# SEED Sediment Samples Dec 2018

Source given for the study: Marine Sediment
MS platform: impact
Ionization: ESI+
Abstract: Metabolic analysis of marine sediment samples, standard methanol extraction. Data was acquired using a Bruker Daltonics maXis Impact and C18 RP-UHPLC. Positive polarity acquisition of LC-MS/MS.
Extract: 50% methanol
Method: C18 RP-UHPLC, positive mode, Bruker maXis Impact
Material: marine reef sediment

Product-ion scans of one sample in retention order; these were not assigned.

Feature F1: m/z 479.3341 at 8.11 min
BEGIN PEAKS
216.925 [191]
283.263 [999]
479.335 [726]
END PEAKS

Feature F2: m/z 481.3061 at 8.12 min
BEGIN PEAKS
90.975 [17]
128.951 [20]
283.261 [34]
284.262 [19]
479.336 [18]
481.305 [999]
END PEAKS

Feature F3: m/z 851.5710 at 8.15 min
BEGIN PEAKS
283.265 [6]
851.572 [999]
END PEAKS

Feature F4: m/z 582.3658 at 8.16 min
BEGIN PEAKS
133.085 [5]
200.952 [6]
309.280 [24]
310.279 [5]
582.366 [999]
END PEAKS

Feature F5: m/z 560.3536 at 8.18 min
BEGIN PEAKS
309.279 [33]
310.276 [5]
560.353 [999]
END PEAKS

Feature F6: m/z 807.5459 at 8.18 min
BEGIN PEAKS
807.545 [999]
END PEAKS

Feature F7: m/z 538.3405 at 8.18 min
BEGIN PEAKS
200.952 [22]
309.278 [36]
310.287 [6]
538.339 [999]
END PEAKS

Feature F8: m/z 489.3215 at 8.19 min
BEGIN PEAKS
90.976 [79]
128.953 [52]
158.963 [54]
216.921 [47]
226.950 [45]
309.278 [47]
487.356 [60]
489.321 [999]
END PEAKS

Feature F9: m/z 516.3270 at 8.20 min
BEGIN PEAKS
309.279 [39]
310.281 [5]
516.326 [999]
END PEAKS

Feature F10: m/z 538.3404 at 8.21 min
BEGIN PEAKS
90.978 [8]
128.953 [8]
158.967 [12]
200.950 [68]
309.276 [23]
310.279 [14]
538.340 [999]
END PEAKS

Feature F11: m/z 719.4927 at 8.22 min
BEGIN PEAKS
719.493 [999]
END PEAKS

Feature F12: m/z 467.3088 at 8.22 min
BEGIN PEAKS
467.310 [999]
END PEAKS

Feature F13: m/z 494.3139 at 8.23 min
BEGIN PEAKS
309.279 [30]
310.281 [17]
494.314 [999]
END PEAKS

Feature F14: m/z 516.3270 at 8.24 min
BEGIN PEAKS
128.955 [48]
309.283 [44]
514.314 [38]
516.327 [999]
END PEAKS

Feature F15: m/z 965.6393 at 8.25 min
BEGIN PEAKS
158.962 [11]
200.954 [13]
216.923 [6]
226.952 [23]
310.280 [8]
336.932 [6]
420.899 [7]
488.866 [7]
963.607 [8]
965.640 [999]
END PEAKS

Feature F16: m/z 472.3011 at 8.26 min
BEGIN PEAKS
200.950 [142]
309.272 [48]
472.301 [999]
END PEAKS

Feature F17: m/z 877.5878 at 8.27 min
BEGIN PEAKS
877.587 [999]
END PEAKS

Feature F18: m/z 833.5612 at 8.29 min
BEGIN PEAKS
833.561 [999]
END PEAKS

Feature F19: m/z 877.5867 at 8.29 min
BEGIN PEAKS
133.084 [5]
310.282 [6]
876.029 [6]
877.586 [999]
END PEAKS

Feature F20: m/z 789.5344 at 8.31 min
BEGIN PEAKS
789.535 [999]
END PEAKS

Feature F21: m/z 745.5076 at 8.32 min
BEGIN PEAKS
200.950 [6]
745.508 [999]
END PEAKS

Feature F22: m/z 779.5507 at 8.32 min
BEGIN PEAKS
174.950 [9]
200.951 [11]
226.951 [17]
232.908 [12]
307.262 [12]
309.279 [68]
401.299 [13]
437.185 [9]
779.551 [999]
END PEAKS

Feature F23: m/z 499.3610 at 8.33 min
BEGIN PEAKS
90.977 [80]
128.955 [25]
158.964 [128]
226.952 [53]
499.361 [999]
END PEAKS

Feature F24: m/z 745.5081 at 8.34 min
BEGIN PEAKS
200.951 [8]
745.508 [999]
END PEAKS

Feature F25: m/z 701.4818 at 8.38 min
BEGIN PEAKS
158.964 [18]
226.951 [50]
644.013 [11]
699.437 [13]
699.938 [11]
701.481 [999]
END PEAKS

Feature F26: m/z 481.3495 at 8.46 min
BEGIN PEAKS
80.950 [44]
208.887 [40]
216.922 [60]
226.947 [41]
479.247 [53]
481.349 [999]
END PEAKS

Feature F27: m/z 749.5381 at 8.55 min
BEGIN PEAKS
200.949 [32]
216.924 [54]
218.920 [11]
226.952 [21]
280.893 [9]
342.867 [10]
352.907 [10]
747.486 [12]
749.540 [999]
END PEAKS

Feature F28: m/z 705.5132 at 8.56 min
BEGIN PEAKS
158.962 [28]
200.949 [10]
226.950 [61]
232.913 [6]
336.924 [6]
362.854 [8]
671.415 [13]
671.933 [10]
705.513 [999]
END PEAKS

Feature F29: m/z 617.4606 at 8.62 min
BEGIN PEAKS
331.949 [13]
393.968 [31]
455.990 [16]
475.993 [26]
477.990 [39]
540.005 [128]
558.020 [29]
583.372 [40]
583.873 [26]
617.459 [999]
END PEAKS

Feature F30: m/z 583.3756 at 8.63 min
BEGIN PEAKS
128.954 [32]
184.891 [37]
200.949 [46]
216.923 [27]
242.847 [24]
311.290 [25]
583.375 [999]
END PEAKS

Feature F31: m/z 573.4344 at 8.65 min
BEGIN PEAKS
200.953 [12]
539.350 [128]
539.848 [34]
540.346 [40]
571.396 [14]
573.434 [999]
END PEAKS

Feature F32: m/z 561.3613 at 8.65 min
BEGIN PEAKS
90.975 [57]
158.961 [58]
184.890 [33]
226.950 [67]
242.847 [38]
559.133 [54]
559.513 [93]
561.360 [999]
END PEAKS

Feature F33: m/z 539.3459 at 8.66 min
BEGIN PEAKS
174.949 [12]
200.951 [94]
311.301 [38]
539.347 [999]
END PEAKS

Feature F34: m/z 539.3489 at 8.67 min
BEGIN PEAKS
158.963 [29]
200.951 [197]
226.951 [27]
311.297 [33]
537.333 [30]
539.347 [999]
END PEAKS

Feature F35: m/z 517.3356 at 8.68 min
BEGIN PEAKS
184.891 [24]
200.950 [15]
311.294 [43]
312.301 [14]
517.335 [999]
END PEAKS

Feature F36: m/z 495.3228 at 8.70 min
BEGIN PEAKS
90.974 [71]
158.962 [71]
184.887 [140]
226.952 [70]
242.844 [31]
495.322 [999]
END PEAKS

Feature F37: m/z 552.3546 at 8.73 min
BEGIN PEAKS
90.977 [14]
158.962 [14]
184.888 [16]
218.922 [15]
226.956 [20]
280.895 [28]
338.318 [15]
550.632 [79]
552.355 [999]
END PEAKS

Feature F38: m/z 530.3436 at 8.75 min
BEGIN PEAKS
90.974 [24]
128.955 [20]
200.951 [59]
226.952 [22]
337.310 [23]
530.342 [999]
END PEAKS

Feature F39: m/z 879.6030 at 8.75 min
BEGIN PEAKS
158.968 [10]
200.952 [37]
226.953 [16]
336.926 [29]
404.915 [17]
472.893 [11]
540.894 [16]
876.544 [10]
879.604 [999]
END PEAKS

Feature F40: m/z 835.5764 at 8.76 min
BEGIN PEAKS
158.961 [9]
226.952 [18]
362.925 [7]
430.917 [5]
833.559 [41]
835.576 [999]
END PEAKS

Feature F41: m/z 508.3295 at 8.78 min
BEGIN PEAKS
184.887 [69]
256.264 [114]
283.260 [81]
505.338 [93]
508.330 [999]
END PEAKS

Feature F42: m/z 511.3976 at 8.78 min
BEGIN PEAKS
242.845 [10]
256.264 [13]
283.261 [19]
508.329 [119]
508.832 [55]
509.336 [29]
511.398 [999]
END PEAKS

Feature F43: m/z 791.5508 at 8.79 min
BEGIN PEAKS
158.964 [12]
200.950 [9]
216.922 [7]
226.951 [11]
789.537 [51]
791.551 [999]
END PEAKS

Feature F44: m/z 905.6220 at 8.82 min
BEGIN PEAKS
90.976 [12]
158.963 [28]
200.952 [11]
218.919 [17]
226.951 [68]
227.957 [13]
336.927 [15]
362.924 [35]
430.911 [16]
905.618 [999]
END PEAKS

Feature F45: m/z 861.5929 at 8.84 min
BEGIN PEAKS
158.963 [25]
216.921 [16]
226.952 [25]
336.925 [12]
362.926 [16]
796.530 [13]
837.521 [25]
838.193 [23]
861.592 [999]
END PEAKS

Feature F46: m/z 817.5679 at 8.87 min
BEGIN PEAKS
158.964 [21]
216.922 [29]
226.952 [47]
793.479 [16]
817.566 [999]
END PEAKS

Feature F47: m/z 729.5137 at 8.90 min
BEGIN PEAKS
158.964 [13]
200.952 [10]
226.950 [16]
252.875 [19]
264.927 [9]
320.861 [21]
388.851 [11]
729.514 [999]
END PEAKS

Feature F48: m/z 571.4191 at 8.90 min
BEGIN PEAKS
158.964 [45]
252.875 [60]
569.310 [42]
569.390 [39]
571.417 [999]
END PEAKS

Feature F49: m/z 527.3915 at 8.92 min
BEGIN PEAKS
90.977 [78]
158.963 [65]
184.888 [66]
200.950 [112]
252.876 [43]
524.852 [41]
525.286 [96]
527.395 [999]
END PEAKS

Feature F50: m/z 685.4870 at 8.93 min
BEGIN PEAKS
158.960 [52]
216.922 [100]
226.951 [44]
232.908 [28]
620.417 [35]
685.487 [999]
END PEAKS

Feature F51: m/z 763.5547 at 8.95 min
BEGIN PEAKS
158.963 [42]
200.953 [20]
216.920 [52]
226.948 [124]
352.896 [17]
362.926 [16]
420.886 [22]
739.461 [16]
761.477 [14]
763.555 [999]
END PEAKS

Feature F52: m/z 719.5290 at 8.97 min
BEGIN PEAKS
90.976 [5]
174.952 [8]
200.952 [13]
226.954 [10]
242.941 [6]
310.927 [8]
378.915 [9]
719.529 [999]
END PEAKS

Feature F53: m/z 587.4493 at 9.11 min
BEGIN PEAKS
158.964 [41]
184.886 [52]
190.923 [62]
200.952 [93]
216.923 [56]
226.951 [46]
558.018 [43]
587.449 [999]
END PEAKS

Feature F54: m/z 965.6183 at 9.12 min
BEGIN PEAKS
158.964 [122]
200.950 [65]
226.952 [239]
352.915 [103]
420.886 [54]
556.873 [48]
624.872 [50]
816.479 [34]
900.076 [66]
965.622 [999]
END PEAKS

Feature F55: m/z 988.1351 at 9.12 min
BEGIN PEAKS
158.965 [171]
200.952 [196]
226.950 [547]
446.901 [102]
582.878 [103]
921.593 [182]
922.099 [114]
922.584 [96]
923.091 [90]
988.135 [999]
END PEAKS

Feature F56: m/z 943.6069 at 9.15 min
BEGIN PEAKS
158.962 [128]
200.953 [157]
226.951 [342]
336.922 [98]
404.915 [49]
472.905 [54]
877.565 [133]
878.076 [74]
878.584 [80]
943.610 [999]
END PEAKS

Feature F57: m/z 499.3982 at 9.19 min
BEGIN PEAKS
90.975 [125]
158.965 [172]
184.889 [80]
226.951 [92]
250.883 [20]
252.869 [28]
320.861 [32]
499.398 [999]
END PEAKS

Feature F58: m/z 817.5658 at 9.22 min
BEGIN PEAKS
90.977 [15]
158.963 [33]
200.950 [17]
216.924 [26]
218.919 [8]
226.952 [62]
342.877 [9]
352.910 [12]
420.876 [10]
817.568 [999]
END PEAKS

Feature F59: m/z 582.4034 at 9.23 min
BEGIN PEAKS
128.952 [58]
184.889 [161]
200.954 [108]
242.849 [62]
252.877 [88]
582.403 [999]
END PEAKS

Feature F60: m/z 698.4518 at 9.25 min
BEGIN PEAKS
158.963 [133]
200.952 [36]
218.922 [49]
226.952 [219]
227.203 [23]
232.908 [22]
362.923 [32]
698.451 [999]
END PEAKS

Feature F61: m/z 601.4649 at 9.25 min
BEGIN PEAKS
64.978 [92]
190.923 [91]
200.951 [501]
226.952 [70]
326.898 [83]
598.323 [59]
598.400 [209]
598.902 [81]
599.406 [98]
601.467 [999]
END PEAKS

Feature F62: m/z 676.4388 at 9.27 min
BEGIN PEAKS
158.965 [37]
200.952 [284]
216.920 [22]
226.953 [38]
227.201 [31]
336.927 [81]
404.909 [22]
674.756 [96]
676.438 [999]
END PEAKS

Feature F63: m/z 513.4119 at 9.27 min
BEGIN PEAKS
184.887 [31]
228.234 [14]
252.877 [21]
256.265 [167]
257.265 [21]
274.272 [13]
283.264 [107]
284.266 [30]
510.355 [15]
513.414 [999]
END PEAKS

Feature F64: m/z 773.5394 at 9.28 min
BEGIN PEAKS
158.964 [83]
200.952 [124]
216.921 [39]
226.950 [300]
232.911 [41]
362.853 [42]
362.927 [44]
430.907 [46]
436.882 [35]
773.539 [999]
END PEAKS

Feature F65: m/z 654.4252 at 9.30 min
BEGIN PEAKS
90.976 [11]
158.963 [12]
174.952 [10]
184.889 [9]
200.951 [14]
226.949 [15]
227.200 [27]
252.876 [10]
346.782 [6]
654.424 [999]
END PEAKS

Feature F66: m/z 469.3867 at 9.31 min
BEGIN PEAKS
200.951 [241]
212.236 [44]
469.387 [999]
END PEAKS

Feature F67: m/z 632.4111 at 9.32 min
BEGIN PEAKS
158.963 [22]
226.878 [10]
226.950 [40]
227.200 [26]
242.845 [5]
294.864 [10]
362.851 [6]
612.387 [5]
632.411 [999]
END PEAKS

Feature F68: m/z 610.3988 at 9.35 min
BEGIN PEAKS
158.961 [6]
200.952 [86]
226.953 [7]
227.199 [26]
336.928 [12]
610.398 [999]
END PEAKS

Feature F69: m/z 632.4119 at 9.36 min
BEGIN PEAKS
90.977 [65]
158.963 [145]
184.890 [41]
200.950 [38]
226.951 [257]
227.200 [30]
294.865 [61]
362.924 [45]
569.321 [28]
632.413 [999]
END PEAKS

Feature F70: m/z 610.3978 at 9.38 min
BEGIN PEAKS
158.965 [19]
200.952 [388]
226.948 [48]
336.928 [37]
610.399 [999]
END PEAKS

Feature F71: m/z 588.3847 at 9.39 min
BEGIN PEAKS
200.950 [6]
227.198 [12]
252.875 [5]
588.385 [999]
END PEAKS

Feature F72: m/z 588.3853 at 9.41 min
BEGIN PEAKS
184.888 [12]
200.951 [14]
216.921 [6]
226.953 [5]
227.201 [27]
252.875 [10]
588.385 [999]
END PEAKS

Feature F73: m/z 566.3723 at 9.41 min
BEGIN PEAKS
90.977 [5]
158.963 [15]
226.952 [24]
227.202 [9]
566.372 [999]
END PEAKS

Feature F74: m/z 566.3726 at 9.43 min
BEGIN PEAKS
90.976 [5]
158.963 [20]
226.952 [29]
227.201 [10]
566.372 [999]
END PEAKS

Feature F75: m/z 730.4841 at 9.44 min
BEGIN PEAKS
158.964 [49]
200.952 [61]
226.951 [59]
252.877 [39]
320.862 [105]
388.850 [26]
456.838 [59]
581.358 [242]
581.866 [144]
730.486 [999]
END PEAKS

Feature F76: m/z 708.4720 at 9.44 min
BEGIN PEAKS
158.965 [14]
200.952 [71]
226.952 [35]
336.924 [14]
544.353 [13]
559.346 [181]
559.848 [123]
560.352 [38]
560.844 [17]
708.472 [999]
END PEAKS

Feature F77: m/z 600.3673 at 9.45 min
BEGIN PEAKS
90.978 [118]
158.962 [186]
190.919 [99]
200.952 [999]
226.950 [293]
326.901 [94]
566.372 [443]
566.874 [128]
597.436 [737]
598.436 [255]
END PEAKS

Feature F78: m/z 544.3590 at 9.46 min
BEGIN PEAKS
200.951 [13]
216.921 [10]
252.875 [6]
544.359 [999]
END PEAKS

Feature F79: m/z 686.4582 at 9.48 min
BEGIN PEAKS
158.963 [58]
200.952 [48]
216.923 [124]
218.921 [37]
226.950 [148]
352.900 [33]
537.333 [139]
537.834 [100]
538.347 [30]
686.457 [999]
END PEAKS

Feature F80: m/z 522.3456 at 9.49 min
BEGIN PEAKS
158.963 [10]
184.888 [31]
200.948 [5]
227.202 [16]
252.878 [21]
320.867 [7]
522.345 [999]
END PEAKS

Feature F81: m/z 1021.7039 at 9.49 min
BEGIN PEAKS
226.952 [7]
227.199 [5]
1021.703 [999]
END PEAKS

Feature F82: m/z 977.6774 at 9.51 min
BEGIN PEAKS
226.951 [8]
227.200 [6]
977.676 [999]
END PEAKS

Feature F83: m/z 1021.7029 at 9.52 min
BEGIN PEAKS
158.964 [82]
200.953 [41]
216.921 [46]
226.950 [202]
336.925 [20]
378.915 [22]
420.899 [28]
514.891 [22]
977.667 [30]
1021.704 [999]
END PEAKS

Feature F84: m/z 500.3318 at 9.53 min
BEGIN PEAKS
90.976 [454]
158.964 [756]
184.888 [260]
226.950 [452]
242.848 [37]
250.887 [40]
252.874 [118]
500.332 [999]
END PEAKS

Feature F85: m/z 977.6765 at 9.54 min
BEGIN PEAKS
226.950 [13]
977.676 [999]
END PEAKS

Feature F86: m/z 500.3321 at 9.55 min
BEGIN PEAKS
64.978 [68]
90.975 [659]
158.963 [999]
182.895 [74]
184.889 [474]
226.950 [752]
252.875 [309]
320.866 [76]
500.327 [305]
END PEAKS

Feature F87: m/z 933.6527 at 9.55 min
BEGIN PEAKS
933.651 [999]
END PEAKS

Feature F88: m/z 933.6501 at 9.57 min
BEGIN PEAKS
933.650 [999]
END PEAKS

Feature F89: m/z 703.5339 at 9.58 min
BEGIN PEAKS
90.976 [71]
158.962 [211]
200.953 [81]
226.951 [999]
232.909 [46]
294.942 [49]
362.925 [92]
700.496 [53]
701.395 [48]
703.534 [946]
END PEAKS

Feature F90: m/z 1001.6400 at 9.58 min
BEGIN PEAKS
158.965 [89]
216.923 [55]
226.951 [233]
933.652 [999]
934.654 [463]
935.658 [162]
997.714 [208]
998.719 [273]
999.733 [88]
1001.653 [85]
END PEAKS

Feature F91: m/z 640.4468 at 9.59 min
BEGIN PEAKS
158.963 [35]
184.891 [63]
200.951 [213]
216.923 [42]
226.952 [85]
244.851 [32]
283.261 [94]
310.931 [79]
311.292 [136]
640.443 [999]
END PEAKS

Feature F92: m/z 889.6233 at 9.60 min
BEGIN PEAKS
889.624 [999]
END PEAKS

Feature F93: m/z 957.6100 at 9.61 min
BEGIN PEAKS
226.952 [109]
889.624 [999]
890.628 [440]
891.632 [136]
953.692 [185]
954.693 [228]
955.694 [63]
957.619 [62]
END PEAKS

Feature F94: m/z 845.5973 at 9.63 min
BEGIN PEAKS
845.598 [999]
END PEAKS

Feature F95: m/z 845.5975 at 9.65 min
BEGIN PEAKS
845.598 [999]
END PEAKS

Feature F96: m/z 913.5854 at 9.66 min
BEGIN PEAKS
158.964 [87]
200.952 [84]
226.952 [102]
336.926 [43]
845.596 [999]
846.601 [445]
847.606 [111]
909.678 [49]
913.595 [78]
END PEAKS

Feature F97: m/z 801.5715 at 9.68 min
BEGIN PEAKS
801.572 [999]
END PEAKS

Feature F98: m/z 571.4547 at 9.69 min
BEGIN PEAKS
158.964 [59]
184.888 [100]
200.953 [145]
226.951 [48]
242.849 [34]
252.877 [55]
311.291 [44]
569.313 [91]
571.457 [999]
END PEAKS

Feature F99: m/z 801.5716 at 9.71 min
BEGIN PEAKS
226.951 [6]
801.571 [999]
END PEAKS

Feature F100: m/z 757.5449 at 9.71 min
BEGIN PEAKS
757.545 [999]
END PEAKS

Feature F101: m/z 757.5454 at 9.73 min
BEGIN PEAKS
757.546 [999]
END PEAKS

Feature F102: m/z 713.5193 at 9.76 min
BEGIN PEAKS
713.519 [999]
END PEAKS

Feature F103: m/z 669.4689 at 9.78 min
BEGIN PEAKS
90.976 [119]
158.965 [366]
190.925 [92]
200.952 [889]
216.922 [155]
226.951 [786]
311.292 [176]
352.841 [68]
667.446 [75]
669.466 [999]
END PEAKS

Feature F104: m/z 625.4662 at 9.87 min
BEGIN PEAKS
158.962 [8]
216.923 [8]
226.951 [15]
477.992 [7]
540.005 [13]
541.008 [6]
622.028 [144]
623.031 [35]
625.466 [999]
END PEAKS

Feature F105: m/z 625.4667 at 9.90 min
BEGIN PEAKS
158.964 [44]
216.921 [37]
226.951 [69]
540.007 [74]
558.021 [33]
622.029 [760]
623.033 [168]
625.465 [999]
END PEAKS

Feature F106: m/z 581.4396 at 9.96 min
BEGIN PEAKS
158.962 [73]
174.950 [33]
184.890 [97]
226.952 [72]
242.848 [55]
252.877 [102]
310.841 [45]
578.664 [43]
579.356 [53]
581.440 [999]
END PEAKS

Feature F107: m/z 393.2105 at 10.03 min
BEGIN PEAKS
80.947 [35]
90.976 [101]
158.964 [58]
393.209 [999]
END PEAKS

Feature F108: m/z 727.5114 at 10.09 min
BEGIN PEAKS
158.963 [218]
200.954 [116]
216.922 [170]
226.951 [390]
252.878 [114]
320.862 [228]
388.854 [85]
456.848 [78]
685.435 [126]
727.509 [999]
END PEAKS

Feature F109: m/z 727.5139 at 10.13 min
BEGIN PEAKS
158.964 [351]
200.952 [222]
216.922 [376]
226.951 [664]
252.878 [215]
320.861 [233]
388.855 [100]
685.438 [280]
686.443 [147]
727.507 [999]
END PEAKS

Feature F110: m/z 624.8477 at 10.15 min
BEGIN PEAKS
158.963 [60]
216.921 [86]
226.951 [121]
477.991 [42]
540.008 [139]
622.030 [999]
623.034 [158]
END PEAKS

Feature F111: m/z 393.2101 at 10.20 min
BEGIN PEAKS
90.977 [114]
158.966 [32]
184.891 [30]
391.201 [60]
391.257 [33]
393.209 [999]
END PEAKS

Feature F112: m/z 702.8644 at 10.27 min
BEGIN PEAKS
90.976 [97]
158.963 [408]
200.952 [158]
216.922 [50]
226.951 [999]
227.953 [54]
294.939 [74]
362.925 [141]
430.914 [58]
END PEAKS

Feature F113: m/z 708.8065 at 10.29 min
BEGIN PEAKS
90.976 [127]
158.964 [281]
200.952 [999]
216.923 [171]
218.917 [95]
226.951 [400]
232.912 [95]
336.927 [251]
378.920 [97]
707.166 [216]
END PEAKS

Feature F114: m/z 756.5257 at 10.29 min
BEGIN PEAKS
90.977 [109]
158.963 [269]
200.952 [161]
216.922 [654]
218.919 [86]
226.951 [999]
294.937 [92]
352.898 [279]
420.882 [186]
756.530 [521]
END PEAKS

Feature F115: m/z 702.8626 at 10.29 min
BEGIN PEAKS
90.975 [88]
158.963 [302]
200.951 [119]
216.924 [79]
226.951 [999]
294.938 [43]
362.926 [180]
430.917 [59]
END PEAKS

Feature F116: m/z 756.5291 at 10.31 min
BEGIN PEAKS
90.975 [115]
158.963 [363]
200.952 [145]
216.922 [592]
218.921 [189]
226.952 [999]
352.895 [290]
362.926 [116]
420.887 [175]
756.529 [398]
END PEAKS

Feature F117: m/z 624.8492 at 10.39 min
BEGIN PEAKS
158.964 [92]
216.922 [117]
218.921 [47]
226.951 [174]
540.005 [113]
558.016 [41]
622.030 [999]
623.032 [149]
END PEAKS

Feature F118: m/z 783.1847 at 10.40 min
BEGIN PEAKS
158.963 [186]
200.950 [98]
216.921 [269]
218.918 [106]
226.952 [359]
310.926 [103]
378.914 [135]
446.903 [73]
779.521 [86]
783.186 [999]
END PEAKS
